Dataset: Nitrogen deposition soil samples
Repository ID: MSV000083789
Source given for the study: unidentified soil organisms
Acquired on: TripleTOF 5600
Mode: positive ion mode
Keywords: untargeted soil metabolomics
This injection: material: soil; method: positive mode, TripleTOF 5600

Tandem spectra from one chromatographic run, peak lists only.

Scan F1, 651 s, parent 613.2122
-----
(358.070 1000)
(356.071 702)
(357.067 566)
(267.001 321)
(268.002 274)
(268.995 265)
(221.085 227)
(282.050 202)
(283.048 201)
(403.984 191)
-----

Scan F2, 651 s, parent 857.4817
-----
(195.036 1000)
(857.469 327)
(194.116 142)
(686.448 82)
(664.466 40)
(152.993 39)
(116.969 38)
(195.113 34)
-----

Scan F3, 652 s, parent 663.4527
-----
(495.261 1000)
(551.323 883)
(607.383 701)
(663.443 522)
(439.199 381)
(383.136 177)
(327.075 75)
(496.262 43)
(552.325 35)
(608.391 31)
-----

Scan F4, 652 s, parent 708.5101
-----
(663.450 1000)
(607.388 602)
(708.508 578)
(495.266 460)
(551.329 424)
(685.438 198)
(439.203 101)
(383.143 38)
-----

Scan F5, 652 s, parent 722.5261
-----
(722.526 1000)
(663.454 853)
(607.388 535)
(495.265 448)
(551.329 407)
(439.206 120)
(60.083 62)
(383.144 37)
(664.449 29)
-----

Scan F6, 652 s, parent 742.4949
-----
(80.050 1000)
(663.452 690)
(742.492 635)
(607.390 343)
(495.265 307)
(551.327 304)
(439.203 68)
(664.451 42)
-----

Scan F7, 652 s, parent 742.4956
-----
(80.051 1000)
(663.451 667)
(742.493 546)
(495.265 425)
(607.390 391)
(551.327 365)
(439.202 151)
(383.142 43)
-----

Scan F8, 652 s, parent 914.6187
-----
(663.454 1000)
(607.381 242)
(252.181 216)
(235.153 194)
(551.328 136)
(207.160 103)
(607.408 73)
(495.260 57)
(136.115 46)
(680.477 41)
-----

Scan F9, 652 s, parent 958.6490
-----
(296.208 1000)
(663.458 624)
(251.186 458)
(279.179 281)
(607.400 273)
(551.332 194)
(495.253 52)
(133.086 35)
(607.420 34)
(551.305 33)
-----

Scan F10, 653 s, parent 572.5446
-----
(554.513 1000)
(282.279 517)
(264.266 275)
(300.290 174)
(536.503 165)
(265.251 88)
(252.266 61)
(270.280 48)
(518.482 45)
(60.046 42)
-----

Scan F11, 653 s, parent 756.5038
-----
(685.431 1000)
(94.067 195)
(663.467 75)
(685.488 45)
(386.352 35)
(439.209 32)
-----

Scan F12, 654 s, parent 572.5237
-----
(554.508 1000)
(282.275 487)
(572.517 466)
(264.265 248)
(300.286 166)
(536.510 98)
(265.249 59)
(518.485 55)
(252.263 44)
(270.277 42)
-----

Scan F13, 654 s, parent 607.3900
-----
(495.265 1000)
(551.326 804)
(607.383 727)
(439.203 477)
(383.138 240)
(327.074 125)
(439.234 50)
(594.486 49)
(565.550 49)
-----

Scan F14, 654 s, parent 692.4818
-----
(663.451 1000)
(495.263 810)
(607.388 750)
(551.318 698)
(383.138 182)
(663.418 179)
(439.196 178)
(551.490 173)
(551.526 164)
(184.074 157)
-----

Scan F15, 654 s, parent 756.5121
-----
(94.066 1000)
(495.261 515)
(551.311 441)
(663.458 353)
(551.346 242)
(756.506 236)
(395.344 102)
(184.077 93)
(439.200 72)
(721.629 46)
-----

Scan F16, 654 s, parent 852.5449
-----
(190.107 1000)
(664.437 525)
(664.458 285)
(608.378 230)
(664.481 150)
(534.480 108)
(496.291 104)
(835.575 101)
(663.424 90)
(607.373 86)
-----

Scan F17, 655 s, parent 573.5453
-----
(555.517 1000)
(537.499 236)
(282.278 206)
(283.283 128)
(264.267 107)
(265.272 105)
(301.297 78)
(300.284 63)
(556.531 54)
(272.265 44)
-----

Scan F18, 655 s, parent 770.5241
-----
(685.439 1000)
(735.636 477)
(108.081 454)
(735.604 216)
(663.454 63)
(106.088 44)
(689.507 43)
(663.476 42)
-----

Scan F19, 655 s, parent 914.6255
-----
(663.453 1000)
(607.383 292)
(252.182 191)
(235.155 172)
(551.327 99)
(680.483 65)
(495.275 47)
(207.155 44)
(252.123 32)
-----

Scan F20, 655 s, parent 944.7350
-----
(663.440 1000)
(607.389 448)
(663.473 348)
(551.331 227)
(495.274 182)
(551.350 83)
-----

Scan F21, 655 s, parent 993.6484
-----
(664.455 1000)
(663.451 383)
(607.382 126)
(608.400 106)
(681.480 102)
(330.171 71)
(608.377 59)
(552.328 57)
(331.177 54)
(551.332 50)
-----

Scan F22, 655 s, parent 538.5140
-----
(520.505 1000)
(538.517 374)
(281.048 240)
(521.128 164)
(283.047 121)
(520.481 102)
(283.065 60)
(95.086 35)
-----

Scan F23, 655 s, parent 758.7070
-----
(695.638 1000)
(495.264 702)
(713.647 334)
(439.203 220)
(414.372 199)
(384.326 147)
(758.711 131)
(551.322 118)
(607.399 108)
(663.448 91)
-----

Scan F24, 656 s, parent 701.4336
-----
(665.596 1000)
(384.326 463)
(401.352 406)
(683.608 243)
(355.299 62)
-----

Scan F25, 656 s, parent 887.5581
-----
(887.566 1000)
(414.377 307)
(664.435 63)
(675.688 59)
(207.160 51)
(695.631 46)
(608.397 43)
(693.687 42)
(811.566 40)
(664.503 36)
-----

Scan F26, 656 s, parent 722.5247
-----
(722.524 1000)
(663.451 674)
(551.326 337)
(607.388 309)
(495.263 264)
(439.205 84)
(60.083 45)
(495.292 41)
(708.603 35)
(383.140 23)
-----

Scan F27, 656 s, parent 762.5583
-----
(762.554 1000)
(100.113 392)
(663.455 274)
(735.634 247)
(667.603 170)
(607.394 155)
(703.625 151)
(745.385 95)
(495.265 77)
(373.185 70)
-----

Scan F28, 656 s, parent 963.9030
-----
(963.901 1000)
(645.627 512)
(945.890 165)
(663.637 132)
(381.383 53)
(927.894 33)
(945.841 18)
-----

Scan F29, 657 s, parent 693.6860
-----
(675.669 1000)
(693.677 538)
(411.429 222)
(381.384 179)
(423.356 66)
(364.357 64)
(394.399 59)
(100.113 54)
-----

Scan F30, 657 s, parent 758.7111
-----
(695.638 1000)
(414.370 369)
(401.356 244)
(713.652 205)
(758.719 159)
(384.322 150)
(675.666 123)
(665.612 122)
(411.421 100)
(431.400 84)
-----

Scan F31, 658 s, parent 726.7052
-----
(723.598 1000)
(681.647 421)
(685.439 240)
(645.626 202)
(645.652 127)
(381.389 83)
(663.647 72)
(364.356 52)
(663.624 43)
(645.592 40)
-----

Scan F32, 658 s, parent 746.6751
-----
(665.595 1000)
(701.620 490)
(384.326 338)
(401.352 313)
(683.606 215)
(746.666 79)
(355.304 37)
(666.598 31)
-----

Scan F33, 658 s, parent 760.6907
-----
(665.597 1000)
(701.613 593)
(401.355 376)
(384.326 326)
(683.599 278)
(760.684 156)
(355.302 32)
(697.649 31)
(702.621 31)
-----

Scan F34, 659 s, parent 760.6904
-----
(665.597 1000)
(701.614 524)
(723.603 430)
(384.326 316)
(401.351 306)
(683.612 242)
(760.684 146)
(355.300 34)
(666.609 31)
-----

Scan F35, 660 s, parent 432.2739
-----
(60.083 1000)
(119.088 348)
(105.070 164)
(415.233 81)
(46.070 81)
(89.065 75)
(80.051 54)
-----

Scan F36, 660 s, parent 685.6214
-----
(667.609 1000)
(386.339 459)
(384.326 270)
(401.354 223)
(685.616 207)
(403.368 184)
(105.070 49)
(668.614 32)
-----

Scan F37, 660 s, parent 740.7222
-----
(645.627 1000)
(681.650 750)
(663.636 296)
(381.384 263)
(386.332 168)
(364.358 76)
(667.597 76)
(386.352 61)
(677.681 57)
(384.328 43)
-----

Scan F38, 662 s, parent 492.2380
-----
(492.233 1000)
(163.074 572)
(133.063 355)
(107.048 316)
(145.065 279)
(159.079 234)
(189.091 208)
(105.070 161)
(121.063 157)
(147.082 136)
-----

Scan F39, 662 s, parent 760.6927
-----
(665.599 1000)
(701.616 539)
(384.324 368)
(401.353 291)
(683.609 220)
(760.694 75)
(355.295 32)
-----

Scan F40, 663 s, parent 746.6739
-----
(665.598 1000)
(701.611 497)
(384.326 438)
(401.352 352)
(549.486 288)
(723.594 262)
(285.243 214)
(683.605 196)
(339.290 150)
(355.297 50)
-----

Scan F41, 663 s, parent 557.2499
-----
(557.247 1000)
(539.515 445)
(521.516 122)
(300.291 49)
(282.281 47)
(283.279 45)
(301.300 41)
(264.264 31)
(319.300 28)
(257.269 23)
-----

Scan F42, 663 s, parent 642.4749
-----
(642.466 1000)
(624.472 204)
(563.459 204)
(544.496 121)
(374.237 120)
(360.325 113)
(356.227 91)
(398.233 88)
(607.465 74)
(308.255 70)
-----

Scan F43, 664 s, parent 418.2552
-----
(401.221 1000)
(201.113 660)
(129.055 372)
(111.043 327)
(46.068 263)
(329.160 219)
(101.060 208)
(83.050 110)
(183.095 70)
(57.034 52)
-----

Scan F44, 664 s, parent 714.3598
-----
(696.657 1000)
(714.370 963)
(696.628 485)
(669.613 377)
(414.369 322)
(415.371 257)
(432.418 211)
(697.640 167)
(386.343 162)
(401.354 140)
-----

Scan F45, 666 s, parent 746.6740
-----
(665.596 1000)
(701.614 474)
(384.326 411)
(401.352 370)
(723.599 259)
(683.609 195)
(549.482 50)
(746.685 49)
(355.297 35)
(285.244 32)
-----

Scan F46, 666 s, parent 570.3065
-----
(552.534 1000)
(534.537 125)
(181.084 103)
(266.281 100)
(163.075 98)
(534.522 76)
(280.291 71)
(286.276 55)
(284.288 52)
(311.257 41)
-----

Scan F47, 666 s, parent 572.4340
-----
(555.398 1000)
(572.427 837)
(554.548 500)
(537.485 344)
(89.063 299)
(383.240 166)
(85.100 156)
(281.248 142)
(177.112 113)
(285.299 107)
-----

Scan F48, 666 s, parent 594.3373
-----
(60.082 1000)
(576.528 885)
(67.059 302)
-----

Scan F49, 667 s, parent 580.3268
-----
(562.518 1000)
(276.266 712)
(264.281 280)
(580.331 276)
(544.483 268)
(272.253 237)
(544.523 234)
(290.275 232)
(562.488 204)
(338.267 119)
-----

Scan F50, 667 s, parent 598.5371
-----
(580.537 1000)
(598.529 911)
(580.499 260)
(121.106 137)
(562.495 118)
(255.222 106)
(356.206 63)
(262.251 54)
(159.081 42)
(563.473 39)
-----

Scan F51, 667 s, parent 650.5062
-----
(591.499 1000)
(509.500 764)
(435.337 681)
(650.497 617)
(591.473 586)
(388.343 379)
(304.260 377)
(384.400 237)
(463.396 234)
(632.503 182)
-----

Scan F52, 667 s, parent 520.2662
-----
(520.262 1000)
(278.284 110)
(102.126 89)
(46.069 82)
(74.098 28)
-----

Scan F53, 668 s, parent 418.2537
-----
(401.215 1000)
(201.114 811)
(129.054 777)
(111.044 416)
(46.069 362)
(183.099 274)
(101.058 227)
(147.067 98)
(329.160 88)
(55.057 84)
-----

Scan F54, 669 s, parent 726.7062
-----
(645.628 1000)
(681.642 616)
(381.384 460)
(663.635 164)
(364.360 132)
(682.633 33)
-----

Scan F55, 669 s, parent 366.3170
-----
(133.066 1000)
(107.047 552)
(99.044 354)
(181.085 213)
(101.060 159)
(105.069 122)
(135.072 92)
(79.055 35)
-----

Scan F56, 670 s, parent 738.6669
-----
(721.641 1000)
(549.485 901)
(703.642 741)
(115.085 470)
(425.376 439)
(665.651 411)
(703.617 352)
(481.393 233)
(407.372 215)
(70.067 211)
-----

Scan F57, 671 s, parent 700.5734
-----
(665.594 1000)
(384.323 376)
(401.349 287)
(683.601 240)
(664.599 65)
(682.635 58)
(682.597 52)
(641.590 52)
(664.577 46)
(367.294 42)
-----

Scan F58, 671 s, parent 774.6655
-----
(774.675 1000)
(665.589 185)
(701.617 113)
(693.622 75)
(683.615 68)
(74.099 65)
(401.355 46)
(477.350 43)
(667.617 40)
(384.329 40)
-----

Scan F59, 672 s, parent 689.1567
-----
(689.157 1000)
(344.014 166)
(432.085 147)
(433.088 137)
(345.006 105)
(434.088 105)
(343.019 102)
(342.014 102)
(431.087 101)
(358.060 86)
-----

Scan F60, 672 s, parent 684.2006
-----
(684.194 1000)
(429.087 814)
(341.017 658)
(355.068 350)
(221.084 204)
(281.051 148)
(266.999 122)
(147.065 106)
(207.031 106)
(400.981 100)
-----

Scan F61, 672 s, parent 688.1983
-----
(688.195 1000)
(343.015 270)
(341.024 230)
(357.071 175)
(342.019 122)
(432.092 115)
(431.071 115)
(209.030 113)
(281.049 110)
(433.078 103)
-----

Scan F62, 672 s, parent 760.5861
-----
(665.596 1000)
(701.613 588)
(401.351 274)
(384.327 267)
(683.609 253)
(184.073 67)
(760.577 55)
(563.499 42)
(355.302 31)
-----

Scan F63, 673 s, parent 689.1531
-----
(689.161 1000)
(432.090 167)
(434.083 149)
(343.018 88)
(344.013 86)
(431.081 74)
(346.005 67)
(358.077 59)
(433.095 59)
(342.019 52)
-----

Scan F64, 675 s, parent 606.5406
-----
(606.541 1000)
(334.242 106)
(588.462 80)
(209.099 48)
(265.176 40)
(352.250 31)
-----

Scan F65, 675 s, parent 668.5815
-----
(668.576 1000)
(650.564 744)
(650.608 191)
(650.635 154)
(498.416 123)
(632.591 111)
(385.330 101)
(651.580 75)
(496.433 73)
(387.346 61)
-----

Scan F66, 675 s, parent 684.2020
-----
(684.200 1000)
(429.087 700)
(341.019 643)
(355.068 363)
(221.084 188)
(207.032 123)
(666.597 108)
(281.051 105)
(266.999 103)
(648.635 78)
-----

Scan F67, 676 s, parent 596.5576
-----
(578.542 1000)
(596.553 889)
(325.270 579)
(561.492 535)
(311.257 306)
(284.295 146)
(337.267 128)
(312.324 123)
(292.295 119)
(109.104 91)
-----

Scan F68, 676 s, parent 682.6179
-----
(646.629 1000)
(664.637 255)
(382.387 203)
(381.383 185)
(365.360 49)
(364.356 39)
(100.113 38)
-----

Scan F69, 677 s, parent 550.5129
-----
(278.282 1000)
(532.514 463)
(264.265 452)
(532.536 357)
(550.506 218)
(532.489 214)
(514.495 210)
(298.358 107)
(266.283 76)
-----

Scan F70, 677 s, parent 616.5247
-----
(599.432 1000)
(599.446 358)
(89.062 318)
(581.516 212)
(221.134 174)
(117.093 127)
(550.628 103)
(71.088 74)
(133.083 68)
(43.058 58)
-----

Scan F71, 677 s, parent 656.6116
-----
(639.587 1000)
(358.306 453)
(339.324 382)
(384.320 358)
(401.344 351)
(639.556 207)
(105.069 194)
(283.254 191)
(283.267 169)
(265.246 154)
-----

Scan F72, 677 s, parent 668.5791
-----
(668.577 1000)
(650.567 852)
(387.344 148)
(632.543 61)
(386.337 53)
(385.333 42)
(480.408 41)
(650.658 41)
(356.347 41)
(105.073 39)
-----

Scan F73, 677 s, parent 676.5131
-----
(676.519 1000)
(136.063 247)
(641.572 232)
(641.594 109)
(359.316 87)
(659.458 59)
(386.332 57)
(387.357 45)
(535.514 40)
(358.308 33)
-----

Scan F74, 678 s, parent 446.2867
-----
(122.096 1000)
(74.098 779)
(161.100 574)
(60.080 175)
-----

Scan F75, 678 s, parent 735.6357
-----
(682.572 1000)
(718.598 355)
(718.629 355)
(718.310 316)
(664.600 228)
(682.630 154)
(402.355 118)
(195.034 41)
-----

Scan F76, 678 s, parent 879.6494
-----
(879.655 1000)
(195.035 591)
(735.612 361)
(667.606 212)
(685.617 81)
(685.639 81)
(116.966 66)
-----

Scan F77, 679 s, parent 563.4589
-----
(360.323 1000)
(276.232 896)
(546.289 585)
(318.282 569)
(546.528 487)
(546.253 486)
(346.173 310)
(265.265 181)
(339.233 154)
(174.089 147)
-----

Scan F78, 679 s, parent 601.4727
-----
(601.469 1000)
(516.205 116)
(163.071 87)
(583.531 62)
-----

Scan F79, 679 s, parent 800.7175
-----
(665.592 1000)
(701.621 613)
(384.325 551)
(665.561 505)
(401.351 387)
(683.620 221)
(701.644 168)
(665.616 132)
(683.587 132)
(665.633 121)
-----

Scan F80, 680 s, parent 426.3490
-----
(101.060 1000)
(89.063 678)
(409.312 447)
(381.288 432)
(145.066 399)
(71.088 279)
(381.270 216)
(89.056 209)
(57.070 83)
-----

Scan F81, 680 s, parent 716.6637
-----
(639.584 1000)
(680.618 667)
(716.657 665)
(699.607 640)
(681.616 634)
(657.587 623)
(667.614 606)
(384.320 499)
(401.346 496)
(358.311 410)
-----

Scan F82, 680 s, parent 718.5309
-----
(665.595 1000)
(701.617 498)
(384.325 389)
(401.352 333)
(683.601 212)
(355.301 44)
-----

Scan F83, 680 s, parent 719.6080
-----
(666.596 1000)
(702.619 519)
(684.608 230)
(385.326 222)
(384.325 218)
(402.353 172)
(401.351 154)
(719.601 56)
(665.598 49)
(683.606 39)
-----

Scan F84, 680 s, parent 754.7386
-----
(645.620 1000)
(385.329 843)
(681.648 479)
(666.599 424)
(402.352 368)
(384.341 288)
(666.569 284)
(381.393 269)
(681.672 239)
(384.319 198)
-----

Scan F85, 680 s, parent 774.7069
-----
(774.699 1000)
(665.589 566)
(701.620 442)
(401.353 238)
(74.098 234)
(384.332 173)
(701.666 140)
(577.508 127)
(701.574 117)
(429.371 110)
-----

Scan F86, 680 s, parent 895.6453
-----
(195.035 1000)
(665.594 740)
(701.611 591)
(116.967 236)
(384.322 161)
(683.601 131)
(401.364 110)
(396.181 92)
(725.619 74)
(701.641 48)
-----

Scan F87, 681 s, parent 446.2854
-----
(446.286 1000)
(74.098 117)
(46.070 51)
-----

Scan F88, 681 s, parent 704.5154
-----
(669.613 1000)
(668.605 703)
(704.518 316)
(403.363 288)
(385.328 239)
(687.635 206)
(386.336 182)
(404.359 179)
(387.344 164)
(687.610 163)
-----

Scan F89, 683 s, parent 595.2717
-----
(595.268 1000)
(577.538 177)
(559.526 88)
(286.294 43)
(290.284 34)
(369.163 31)
(509.269 27)
(195.036 21)
(309.301 18)
(291.281 17)
-----

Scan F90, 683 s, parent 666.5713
-----
(648.644 1000)
(384.403 125)
(382.388 118)
(383.399 94)
(381.381 87)
(100.112 43)
(385.326 43)
(367.377 34)
(365.358 31)
-----

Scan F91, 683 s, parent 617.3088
-----
(617.311 1000)
(600.414 76)
(327.301 56)
(133.090 36)
-----

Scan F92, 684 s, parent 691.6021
-----
(163.072 1000)
(606.550 964)
(145.067 943)
(150.076 720)
(673.646 508)
-----

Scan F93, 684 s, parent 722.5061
-----
(722.504 1000)
(607.398 672)
(663.427 639)
(133.085 572)
(663.616 511)
(177.109 396)
(645.624 378)
(704.696 263)
(495.269 221)
(87.044 185)
-----

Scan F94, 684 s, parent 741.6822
-----
(646.626 1000)
(682.663 519)
(723.670 500)
(664.634 215)
(382.388 200)
(381.389 187)
(682.638 177)
(384.331 154)
(645.618 121)
(723.601 103)
-----

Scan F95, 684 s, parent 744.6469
-----
(667.611 1000)
(685.624 395)
(386.342 272)
(384.327 148)
(401.351 123)
(403.373 93)
(403.356 50)
(603.538 37)
(646.612 37)
(668.623 34)
-----

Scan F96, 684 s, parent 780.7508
-----
(645.618 1000)
(681.640 963)
(663.639 492)
(386.338 446)
(681.679 390)
(381.382 303)
(723.623 193)
(681.609 187)
(384.328 176)
(364.353 160)
-----

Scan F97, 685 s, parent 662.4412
-----
(662.437 1000)
(604.518 115)
(644.495 79)
(136.060 27)
(264.267 25)
(604.549 19)
(71.086 13)
(73.027 7)
(73.034 7)
-----

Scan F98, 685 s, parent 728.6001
-----
(665.593 1000)
(683.642 896)
(401.343 706)
(386.342 426)
(710.611 361)
(669.626 281)
(647.611 276)
(693.640 238)
(665.633 233)
(384.331 230)
-----

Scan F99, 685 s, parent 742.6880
-----
(683.630 1000)
(647.630 701)
(665.585 502)
(647.652 427)
(742.697 367)
(386.337 265)
(443.410 227)
(665.612 226)
(724.665 218)
(646.651 137)
-----

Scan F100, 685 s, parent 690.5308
-----
(690.529 1000)
(150.077 190)
(609.558 35)
(549.540 33)
(605.539 26)
(549.489 25)
(89.062 13)
(605.574 9)
(279.224 6)
-----

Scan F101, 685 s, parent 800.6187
-----
(665.590 1000)
(701.611 652)
(339.290 431)
(401.357 289)
(384.325 283)
(800.613 263)
(683.610 258)
(603.528 221)
(523.473 156)
(723.681 103)
-----

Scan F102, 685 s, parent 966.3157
-----
(966.324 1000)
(355.071 824)
(429.088 693)
(646.635 344)
(889.254 326)
(341.017 321)
(371.112 273)
(384.320 240)
(647.643 164)
(445.114 163)
-----

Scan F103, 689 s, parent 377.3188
-----
(377.315 1000)
(252.187 368)
(69.072 344)
(253.192 213)
(95.084 194)
(157.101 187)
(161.132 170)
(251.184 157)
(182.106 135)
(109.098 105)
-----

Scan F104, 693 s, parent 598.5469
-----
(580.561 1000)
(563.500 409)
(327.295 142)
(313.267 133)
(280.304 105)
(562.563 104)
(339.288 92)
(325.276 90)
(173.114 66)
(155.106 62)
-----

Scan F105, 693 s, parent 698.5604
-----
(619.523 1000)
(680.608 615)
(416.388 374)
(662.604 355)
(332.295 217)
(509.489 193)
(663.586 178)
(662.635 178)
(618.524 166)
(621.606 148)
-----

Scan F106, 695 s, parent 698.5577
-----
(619.516 1000)
(416.385 541)
(680.622 283)
(374.342 186)
(662.614 173)
(332.297 147)
(509.491 136)
(618.547 122)
(644.611 93)
(381.294 69)
-----

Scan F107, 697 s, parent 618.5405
-----
(618.537 1000)
(600.461 136)
(334.235 58)
(352.250 37)
(416.387 24)
(401.208 23)
(201.110 19)
(374.350 19)
(601.315 15)
(529.250 14)
-----

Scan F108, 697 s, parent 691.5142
-----
(151.061 1000)
(691.511 846)
-----

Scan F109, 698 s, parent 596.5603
-----
(578.548 1000)
(596.553 361)
(324.321 144)
(306.315 109)
(560.545 67)
(272.257 52)
(320.332 43)
(579.529 39)
(278.284 32)
(338.340 32)
-----

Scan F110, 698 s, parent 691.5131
-----
(151.062 1000)
(691.517 424)
(606.547 61)
-----

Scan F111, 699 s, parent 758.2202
-----
(758.218 1000)
(281.051 577)
(503.107 313)
(341.018 280)
(429.091 221)
(355.068 166)
(221.085 124)
(415.038 98)
(147.065 87)
(326.967 80)
-----

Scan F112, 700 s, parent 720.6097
-----
(667.598 1000)
(703.626 637)
(720.602 605)
(685.612 286)
(385.329 257)
(386.335 158)
(403.359 144)
(402.357 134)
(401.347 102)
(384.320 90)
-----

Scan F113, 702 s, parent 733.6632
-----
(666.594 1000)
(702.624 462)
(385.331 264)
(684.597 258)
(401.352 232)
(384.321 202)
(402.353 156)
(702.663 128)
(670.627 125)
(403.365 110)
-----

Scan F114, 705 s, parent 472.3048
-----
(100.112 1000)
(83.085 120)
-----

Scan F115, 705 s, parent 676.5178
-----
(658.529 1000)
(641.605 813)
(641.575 602)
(385.336 560)
(578.548 549)
(618.532 496)
(659.462 439)
(386.334 336)
(659.593 244)
(659.622 244)
-----

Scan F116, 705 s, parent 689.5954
-----
(689.590 1000)
(164.094 108)
(388.348 57)
(671.625 32)
(405.391 18)
(604.478 15)
(194.998 13)
(181.088 12)
(401.347 12)
(387.360 12)
-----

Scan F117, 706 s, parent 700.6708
-----
(665.598 1000)
(641.595 703)
(386.340 468)
(358.310 394)
(384.323 370)
(401.351 338)
(700.664 284)
(683.612 201)
(403.364 144)
(375.337 122)
-----

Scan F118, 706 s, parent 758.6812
-----
(281.053 1000)
(384.322 912)
(701.601 529)
(282.044 489)
(504.100 479)
(617.552 464)
(74.099 457)
(667.591 413)
(416.037 380)
(401.358 374)
-----
